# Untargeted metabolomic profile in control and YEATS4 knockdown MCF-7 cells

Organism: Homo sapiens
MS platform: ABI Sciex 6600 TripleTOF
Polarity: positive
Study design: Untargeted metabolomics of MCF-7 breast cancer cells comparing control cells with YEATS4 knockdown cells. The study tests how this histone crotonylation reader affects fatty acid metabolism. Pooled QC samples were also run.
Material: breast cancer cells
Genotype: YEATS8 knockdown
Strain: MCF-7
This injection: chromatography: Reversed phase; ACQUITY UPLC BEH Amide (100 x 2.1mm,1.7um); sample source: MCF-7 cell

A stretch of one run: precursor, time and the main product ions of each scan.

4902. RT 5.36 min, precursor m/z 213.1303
DOMINANT (> 60 %): m/z 70.0663
MINOR (5–25 %): m/z 84.0839
TRACE (≤ 5 %): m/z 67.0411, 72.0625, 95.0612, 96.0641, 108.0808, 110.0858, 113.0352, 147.1044, 167.0705, 175.9633, 178.0593, 192.1115, 197.0989, 140.8603, 141.8243, 142.0805, 142.9042, 144.0658, 144.1771, 148.1785, 149.0815, 152.0839, 158.0531, 162.8738, 163.2022, 164.8437

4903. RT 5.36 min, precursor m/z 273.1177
DOMINANT (> 60 %): m/z 123.0572, 141.0722
MAJOR (25–60 %): m/z 70.0698
MINOR (5–25 %): m/z 46.9671, 84.0813, 93.0332, 108.0852, 114.8760, 140.0575, 142.0855, 149.0729, 152.0735, 163.9679, 169.0582, 212.9981, 214.0022, 183.9736, 184.1986, 187.0669, 187.9425, 189.1505, 189.7889, 191.8311, 193.7688, 194.2014, 195.9759, 196.0940, 196.9668

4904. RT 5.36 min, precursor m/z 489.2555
DOMINANT (> 60 %): m/z 211.1541, 279.1147, 372.9669, 392.1909
MAJOR (25–60 %): m/z 70.0698, 99.8851, 104.0501, 123.0541, 125.8920, 131.8698, 149.9338, 183.1624, 245.1346, 324.1828, 342.1842, 368.6559, 393.3942, 454.9348, 294.9515, 295.2219, 297.7506, 298.0878, 336.3882, 343.9855, 345.2900, 347.0184, 349.3339, 349.8279

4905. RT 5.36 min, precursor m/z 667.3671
DOMINANT (> 60 %): m/z 667.3578
MINOR (5–25 %): m/z 71.9611, 115.0493, 211.1418, 227.0635, 236.8986, 241.1877, 253.8381, 279.1053, 364.1232, 470.8323, 471.2441, 475.4054, 479.7081, 489.1204, 520.1888, 536.1990, 540.0818, 568.9471, 615.6243, 640.5809, 649.3322, 473.1283, 476.0797, 476.7301, 477.8077, 478.1457, 482.6830

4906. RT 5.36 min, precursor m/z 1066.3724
DOMINANT (> 60 %): m/z 1066.3771
MINOR (5–25 %): m/z 667.3651
TRACE (≤ 5 %): m/z 72.9192, 106.9616, 109.0781, 129.9162, 273.9871, 332.9432, 387.8750, 389.1354, 458.7917, 463.0611, 465.9749, 570.2619, 633.4302, 725.4001, 736.5368, 738.7850, 788.1885, 833.9432, 834.6942, 860.6884, 919.8470, 957.6771, 962.7855, 976.2632, 984.9814, 989.8922

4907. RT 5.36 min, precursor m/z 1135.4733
DOMINANT (> 60 %): m/z 1135.4797
TRACE (≤ 5 %): m/z 1066.3771, 1067.0381, 1131.9969

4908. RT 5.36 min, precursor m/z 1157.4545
DOMINANT (> 60 %): m/z 1135.4797
TRACE (≤ 5 %): m/z 185.9441, 985.0475, 1067.6028

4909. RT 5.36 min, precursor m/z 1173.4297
DOMINANT (> 60 %): m/z 1173.4354
MINOR (5–25 %): m/z 1157.4447
TRACE (≤ 5 %): m/z 1111.8312, 43.0689, 188.0388, 227.9814, 243.1341, 247.1542, 307.8675, 321.9548, 374.2165, 396.8694, 415.8033, 439.1600, 455.3635, 471.1922, 498.3198, 559.5332, 584.3357, 636.2913, 647.5858, 705.3359, 709.0171, 710.1140, 814.6567, 818.9423, 899.4678, 937.0227

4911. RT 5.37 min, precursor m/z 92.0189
DOMINANT (> 60 %): m/z 44.0512
MINOR (5–25 %): m/z 45.0520, 69.8958, 41.0277, 42.0339, 46.0546, 47.0065, 47.9682, 51.0260, 53.0443, 56.0542, 59.0109, 61.0558, 61.9154, 63.9859, 64.9824, 65.9809, 72.0899, 74.0347, 79.0118

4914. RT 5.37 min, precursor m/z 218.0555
DOMINANT (> 60 %): m/z 84.0464, 68.0529, 86.0605
MAJOR (25–60 %): m/z 85.0272
MINOR (5–25 %): m/z 100.0256, 83.0650, 58.0679, 218.0589, 58.9991, 60.0813, 86.9939, 90.0589, 145.0796, 44.0502, 57.0359, 88.0339
TRACE (≤ 5 %): m/z 41.0394, 70.0710, 98.9770, 101.0741, 105.0055, 112.1166, 132.0683, 146.0359, 172.0498, 200.1092

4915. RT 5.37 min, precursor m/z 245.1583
DOMINANT (> 60 %): m/z 70.0663, 245.1586
MINOR (5–25 %): m/z 100.0804, 114.0580, 60.0824, 142.0352, 58.0658, 86.0631, 140.0740, 45.0605, 84.0838, 102.9734, 116.0674

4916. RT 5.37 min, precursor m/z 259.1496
DOMINANT (> 60 %): m/z 70.0663, 116.0750, 175.1234
MAJOR (25–60 %): m/z 158.0972, 201.1045, 60.0551, 115.0884, 71.0697, 72.0851, 88.0774, 98.9742, 102.0598, 105.1107, 110.0725, 112.0913, 114.1060, 130.0972, 147.9767, 183.0691, 200.1053, 245.1586
MINOR (5–25 %): m/z 83.9743, 86.0605, 98.0564, 100.0748, 105.9958, 110.9767, 124.0162

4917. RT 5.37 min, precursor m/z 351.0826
DOMINANT (> 60 %): m/z 351.0853
MINOR (5–25 %): m/z 70.0686, 91.0606, 107.8705, 133.0083, 150.0301, 160.0060, 187.9212, 242.0286, 259.1383, 312.9084, 349.3232, 207.0490, 208.1079, 210.1219, 212.1190, 214.1420, 214.9159, 216.1766, 223.8391, 224.1125, 225.1551, 225.2648, 229.9142, 231.2394, 232.8622, 233.2892, 237.8425

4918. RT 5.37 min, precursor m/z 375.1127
DOMINANT (> 60 %): m/z 375.1086, 70.0663, 227.9600
MAJOR (25–60 %): m/z 120.0651, 171.1219, 207.9843, 284.0764, 240.0627, 241.9630, 242.7660, 243.0989, 245.1366, 246.7786, 254.7142, 256.0145, 256.8742, 258.9868, 259.9512, 260.2934, 270.1760, 271.1887, 271.3415, 271.9901, 273.1223, 278.1457, 279.7394, 285.8747, 286.2954

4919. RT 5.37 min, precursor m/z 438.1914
DOMINANT (> 60 %): m/z 438.1884
MINOR (5–25 %): m/z 367.1570, 92.0193, 132.0715, 147.0771, 147.9767, 168.0674, 211.1050, 230.0890, 243.9916, 315.0250, 349.1184, 393.2852, 403.1004, 420.1819, 272.2265, 275.0045, 275.7975, 276.9259, 277.2230, 281.0761, 281.8707, 284.7969, 287.3379, 287.9791, 293.2017, 294.1265, 296.0868

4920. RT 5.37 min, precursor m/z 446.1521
DOMINANT (> 60 %): m/z 446.1496
MINOR (5–25 %): m/z 401.9754, 70.0639, 136.0892, 179.0451, 204.1352, 228.0492, 314.9277, 315.0375, 331.1248, 337.0689, 337.3037, 357.1919, 368.0515, 373.1513, 385.9977, 395.1883, 429.3898, 438.1884
TRACE (≤ 5 %): m/z 289.2445, 289.8376, 290.9632, 291.9637, 293.0501, 293.1969, 296.2174, 297.0331, 298.0707

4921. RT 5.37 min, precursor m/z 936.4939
DOMINANT (> 60 %): m/z 936.5018
TRACE (≤ 5 %): m/z 43.0357, 446.1585, 657.8254, 712.3924, 789.9409, 858.4094, 884.2743, 615.4496, 616.4088, 623.4947, 664.4672, 670.7928, 671.7140, 673.3066, 678.0959, 679.1430, 679.8647, 680.1432, 687.7365, 694.3272, 694.4346, 694.6272, 696.0243, 698.6815, 702.0660, 703.8135, 708.1301

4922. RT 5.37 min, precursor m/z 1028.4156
DOMINANT (> 60 %): m/z 1028.4182
MINOR (5–25 %): m/z 936.4889
TRACE (≤ 5 %): m/z 185.9421, 201.0088, 214.0700, 348.8978, 400.0307, 404.8687, 494.9496, 579.9917, 687.4306, 881.8854, 904.6675, 923.3621, 928.3653, 932.3304, 937.0524, 942.7354, 998.2130, 1010.8942, 1025.2793, 615.4218, 734.8516, 735.4117, 736.3495, 737.8566, 740.9482, 748.4612

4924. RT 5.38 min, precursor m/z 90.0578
DOMINANT (> 60 %): m/z 44.0521

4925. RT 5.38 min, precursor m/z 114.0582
DOMINANT (> 60 %): m/z 44.0502
MAJOR (25–60 %): m/z 41.0386
MINOR (5–25 %): m/z 68.0506, 43.0311, 72.0816
TRACE (≤ 5 %): m/z 44.9983, 55.0205, 69.0559, 42.0503, 43.9207, 47.9001, 55.9721, 56.9659, 59.9800, 63.9736, 70.0416, 70.9880, 71.0911, 71.9301, 76.8852, 80.9132, 81.0574, 82.0460, 84.0594, 87.8691, 88.0655, 97.0847, 102.0996

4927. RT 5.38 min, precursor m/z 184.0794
DOMINANT (> 60 %): m/z 68.0517, 125.0011, 86.0971, 98.9882
MINOR (5–25 %): m/z 71.0757, 82.9984, 45.0341, 58.0680, 60.0824, 104.1131, 111.0093, 166.0711, 184.0803
TRACE (≤ 5 %): m/z 44.0512, 101.0119, 70.0663, 80.9764, 132.0651, 149.0454

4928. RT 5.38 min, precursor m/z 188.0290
DOMINANT (> 60 %): m/z 98.9770
MINOR (5–25 %): m/z 56.9648, 125.0011, 54.9861, 70.0651, 44.0502, 72.0852, 81.9977, 109.9959, 58.0690, 71.0709, 86.1010, 100.0762, 128.0074, 140.0541, 152.0579

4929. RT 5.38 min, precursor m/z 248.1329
DOMINANT (> 60 %): m/z 98.9812, 74.0613, 130.0556
MINOR (5–25 %): m/z 84.0503, 85.0298, 81.9964, 100.0833, 101.0755, 137.0649, 147.0806, 170.0446, 188.0234, 57.0327, 103.0461, 109.9885, 116.9838, 118.0609, 121.1053, 128.0106, 136.0680, 160.9906, 167.0378, 185.0884, 202.0403, 147.9750, 150.1627, 152.1099, 153.0629

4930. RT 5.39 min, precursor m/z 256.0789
DOMINANT (> 60 %): m/z 124.0397
MAJOR (25–60 %): m/z 71.0141, 98.9756
MINOR (5–25 %): m/z 54.0656, 57.9320, 73.0321, 85.0350, 89.0601, 102.0939, 143.0084, 152.0769, 195.0876, 211.8571, 43.0201, 43.9300, 164.8346, 165.0729, 167.2141, 168.0474, 170.0409, 172.8693, 173.9519, 175.1179, 179.0846, 181.8978, 183.0920, 185.0789, 185.9862

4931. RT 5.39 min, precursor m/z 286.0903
DOMINANT (> 60 %): m/z 240.1129, 152.0163, 214.9654
MAJOR (25–60 %): m/z 67.0192, 70.0663, 94.9392, 98.9743, 124.0476, 128.0059, 204.0389, 216.9771, 223.0870, 250.0792, 269.1330, 185.8004, 186.7844, 188.1197, 190.0755, 194.0056, 194.1661, 201.8087, 203.7800, 209.0315, 210.0650, 213.1478, 213.8460, 217.8702, 222.1330

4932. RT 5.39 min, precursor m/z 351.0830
DOMINANT (> 60 %): m/z 220.0329
MAJOR (25–60 %): m/z 61.8933, 90.0549, 91.9560, 156.0295, 207.7574, 238.0464, 254.1202, 289.0343, 311.2823, 330.9383, 212.9878, 214.9551, 215.2478, 220.8342, 222.0974, 222.8499, 225.7418, 227.9962, 228.1808, 230.9404, 232.0288, 233.1776, 233.7510, 234.9536, 240.9782, 241.1004, 245.1411

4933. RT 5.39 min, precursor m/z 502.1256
DOMINANT (> 60 %): m/z 258.0627, 243.0552
MAJOR (25–60 %): m/z 155.0340, 140.0225, 151.0561, 324.0537, 399.0898
MINOR (5–25 %): m/z 296.0627, 168.0201, 183.0350, 202.0144, 215.0582, 241.0502, 245.0641, 369.2524, 84.0452, 123.0572, 161.8638, 169.0454, 170.0317, 174.0075, 193.0730, 198.0056, 207.9884, 212.0536, 213.0288, 214.0906, 240.0519

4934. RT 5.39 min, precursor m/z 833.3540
DOMINANT (> 60 %): m/z 833.3547
TRACE (≤ 5 %): m/z 298.8404, 815.3146

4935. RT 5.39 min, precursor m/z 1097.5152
DOMINANT (> 60 %): m/z 1097.5238
MAJOR (25–60 %): m/z 833.3547
TRACE (≤ 5 %): m/z 1094.1184, 67.0745, 395.1410, 556.3994, 747.3469, 950.3541, 950.8394, 973.2969, 975.3499, 1005.7402, 1013.5236, 1079.4827, 731.2598, 731.4156, 732.7770, 738.0822, 739.2930, 740.2639, 742.0544, 746.6747, 747.2163, 748.4577, 749.9772, 750.8511, 751.3402, 753.3755

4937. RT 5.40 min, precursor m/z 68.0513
DOMINANT (> 60 %): m/z 41.0412, 68.0506
MAJOR (25–60 %): m/z 44.0848, 52.9962, 42.0349, 43.0468, 46.9170, 49.7977, 51.5353, 54.4486, 55.4885, 56.1573, 56.3217, 56.6365, 57.7236, 57.9502, 59.2812, 59.4685, 60.6874, 61.4231, 62.1356, 65.2523

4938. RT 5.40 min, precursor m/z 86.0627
DOMINANT (> 60 %): m/z 68.0494
MAJOR (25–60 %): m/z 41.0394
MINOR (5–25 %): m/z 42.0339, 58.0679, 43.0376, 69.0361, 86.0645, 41.9156, 44.0176, 45.9812, 48.9082, 50.0102, 52.0146, 54.0129, 56.0510, 59.9768, 67.0480, 70.0522, 73.9743, 76.9308, 77.8729

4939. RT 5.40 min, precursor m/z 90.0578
DOMINANT (> 60 %): m/z 44.0512

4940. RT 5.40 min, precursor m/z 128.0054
DOMINANT (> 60 %): m/z 44.0493
MINOR (5–25 %): m/z 44.9983, 55.0590, 82.0677, 56.9691, 79.9867
TRACE (≤ 5 %): m/z 42.0394, 68.0309, 69.0337, 71.9528, 40.9684, 42.9979, 43.9179, 50.0589, 50.9317, 54.0367, 54.9059, 59.0628, 70.0816, 73.0321, 79.0756, 82.9779, 84.0838, 84.9003, 86.0684, 88.0444, 90.0562, 94.0785

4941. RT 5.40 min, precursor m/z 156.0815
DOMINANT (> 60 %): m/z 110.0740, 83.0650
MAJOR (25–60 %): m/z 93.0467
MINOR (5–25 %): m/z 56.0500, 82.0549, 72.0816, 81.0485, 95.0653
TRACE (≤ 5 %): m/z 56.9659, 66.0334, 68.0494, 70.0663, 111.0641

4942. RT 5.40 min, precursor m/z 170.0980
DOMINANT (> 60 %): m/z 110.0755
MINOR (5–25 %): m/z 124.0898, 83.0624
TRACE (≤ 5 %): m/z 82.0549, 96.0723, 152.0838, 56.0521, 97.0777

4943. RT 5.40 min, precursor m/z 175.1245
DOMINANT (> 60 %): m/z 70.0663
MAJOR (25–60 %): m/z 60.0573
MINOR (5–25 %): m/z 110.0755, 116.0735, 170.1234
TRACE (≤ 5 %): m/z 43.0339, 46.0651, 72.0828, 74.0069, 84.0864, 124.0914, 130.0973

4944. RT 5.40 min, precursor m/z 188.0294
DOMINANT (> 60 %): m/z 98.9798
MINOR (5–25 %): m/z 56.9648, 54.9861, 72.0828, 71.9540, 109.9929, 44.0493, 81.9977, 84.0838, 97.9924, 100.0804, 116.9914
TRACE (≤ 5 %): m/z 45.9498, 71.0769, 82.9664, 112.1226, 114.0955, 118.0594, 128.0090, 139.0397, 142.1257, 152.0145, 158.9766, 170.0574

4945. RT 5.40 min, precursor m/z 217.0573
DOMINANT (> 60 %): m/z 128.0027, 56.9659
MAJOR (25–60 %): m/z 70.0663
MINOR (5–25 %): m/z 81.9977, 109.9929, 74.0625, 97.9980, 98.9770, 116.0720, 55.0549, 56.0552, 72.0804, 72.9624, 79.9792, 114.0580, 146.0138, 183.9697
TRACE (≤ 5 %): m/z 54.9142, 82.9843, 84.0478, 84.9132, 101.0642, 111.0478, 112.0780, 112.9784, 130.0524, 135.0372, 155.0672

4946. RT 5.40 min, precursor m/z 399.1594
DOMINANT (> 60 %): m/z 250.1059, 70.0675, 97.0293
MAJOR (25–60 %): m/z 102.0613, 128.0058, 136.0745, 213.1334, 273.0179
MINOR (5–25 %): m/z 54.0584, 72.9456, 74.0928, 84.0452, 109.9973, 116.0781, 126.9000, 127.0853, 152.1584, 155.0882, 220.1142, 224.0031, 236.9959, 241.9259, 245.1213, 280.9843, 298.1023, 346.8089, 362.8183, 381.2716

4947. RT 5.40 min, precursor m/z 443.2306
DOMINANT (> 60 %): m/z 213.1293
MAJOR (25–60 %): m/z 70.0651
MINOR (5–25 %): m/z 74.0650, 116.0735, 264.1440, 132.0812, 270.1553, 314.1776

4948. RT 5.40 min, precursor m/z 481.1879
DOMINANT (> 60 %): m/z 481.1835
MAJOR (25–60 %): m/z 70.0663, 149.0265, 213.1314
MINOR (5–25 %): m/z 53.0464, 92.0018, 93.0156, 146.0665, 188.0889, 208.0168, 255.1047, 264.1463, 313.2168, 314.1701, 320.0185, 370.0387, 384.1391, 407.1512, 437.1477, 316.1910, 320.1568, 320.2901, 321.8413, 342.7120, 344.7157, 346.8298, 349.2366, 350.4221

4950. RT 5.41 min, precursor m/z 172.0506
DOMINANT (> 60 %): m/z 40.9620
MINOR (5–25 %): m/z 44.0521, 72.0469, 111.0107, 127.0282, 54.9631, 56.9680, 83.0048, 97.0708, 110.0430, 113.0770, 125.0356, 126.0496, 43.0219, 46.9709, 47.0750, 47.8972, 58.0208, 60.9351, 62.8979, 65.0402, 66.0642, 123.0883, 125.9014, 128.0328, 128.9600, 129.0925, 129.8280

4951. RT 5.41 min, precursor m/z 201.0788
DOMINANT (> 60 %): m/z 44.0512, 58.0668, 82.0167, 98.9756
MAJOR (25–60 %): m/z 84.0812, 99.9834, 111.0107, 112.0184, 116.1234, 128.9632, 137.0533, 138.0208, 155.1074, 40.9620, 42.0121, 56.0510, 61.9861, 64.9201, 65.8907, 66.9674, 67.9022, 68.0331, 123.1132, 124.0412, 125.0041, 125.1173, 128.0376, 129.9033

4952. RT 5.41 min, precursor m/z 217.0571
DOMINANT (> 60 %): m/z 56.9648, 128.0026
MAJOR (25–60 %): m/z 109.9928
MINOR (5–25 %): m/z 81.9964, 97.9965, 70.0662, 74.0625, 79.9829, 83.9756, 98.9770, 127.0805, 146.0172, 44.0540, 55.0548, 56.0531, 72.0827, 82.9843, 110.9796, 112.9798, 116.0735, 130.0507, 138.0059, 146.9186, 147.9390, 154.0224, 173.0873, 179.1146, 149.8666

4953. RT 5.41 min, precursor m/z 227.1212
DOMINANT (> 60 %): m/z 84.0812, 110.0710, 124.0898
MAJOR (25–60 %): m/z 83.0598, 56.9680, 82.0002, 97.9896, 128.0058
MINOR (5–25 %): m/z 68.9648, 70.0662, 81.0535, 93.0480, 95.0625, 98.9896, 109.0765, 112.9813, 136.0909, 152.9533, 181.0761, 190.1897, 138.1595, 138.8641, 138.9717, 141.1122, 141.8744, 146.0137, 149.9061, 150.1161

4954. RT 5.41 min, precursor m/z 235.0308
DOMINANT (> 60 %): m/z 84.0464, 130.0603, 204.0046
MAJOR (25–60 %): m/z 141.0003, 175.9911, 178.9811
MINOR (5–25 %): m/z 57.0699, 82.0180, 85.0310, 95.0899, 98.0619, 99.0581, 106.0536, 110.0813, 112.0303, 123.0509, 124.0725, 128.0137, 128.9999, 132.9661, 140.0341, 143.0133, 156.0750, 218.1544, 158.9571, 161.0298, 161.9728, 162.1320

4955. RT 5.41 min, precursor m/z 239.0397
DOMINANT (> 60 %): m/z 98.9798
MINOR (5–25 %): m/z 45.0275, 70.0651, 96.0654, 107.0837, 123.0166, 165.0349, 212.0105, 222.0972, 223.9463, 144.1315, 146.0749, 148.8601, 149.0573, 150.0025, 152.0179, 153.0993, 153.8149, 154.1462, 155.1249, 160.1162, 161.1172, 164.0434, 166.0384, 167.1831, 168.1184, 170.1214, 177.9748

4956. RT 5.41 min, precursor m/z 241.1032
DOMINANT (> 60 %): m/z 98.9770
MINOR (5–25 %): m/z 58.0668, 196.1037, 84.0812, 128.1092
TRACE (≤ 5 %): m/z 98.0981, 152.0162, 70.0662, 185.8232, 223.9820

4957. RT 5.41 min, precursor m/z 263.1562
DOMINANT (> 60 %): m/z 132.0812
MAJOR (25–60 %): m/z 90.0575
TRACE (≤ 5 %): m/z 44.0502

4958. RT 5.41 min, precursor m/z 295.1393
DOMINANT (> 60 %): m/z 132.0812
MAJOR (25–60 %): m/z 90.0589

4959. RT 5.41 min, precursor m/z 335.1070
DOMINANT (> 60 %): m/z 204.1552, 132.0828, 144.1230
MAJOR (25–60 %): m/z 133.0747, 143.1209
MINOR (5–25 %): m/z 84.0477, 90.0535, 91.0619, 114.0865, 115.0944, 120.0774, 141.0988, 183.9772, 203.1364, 217.0453, 260.0191, 266.0476, 299.0492, 317.0811, 206.9054, 207.1177, 208.9156, 215.0890, 217.8493, 219.8765, 223.2129, 226.0649, 227.9430
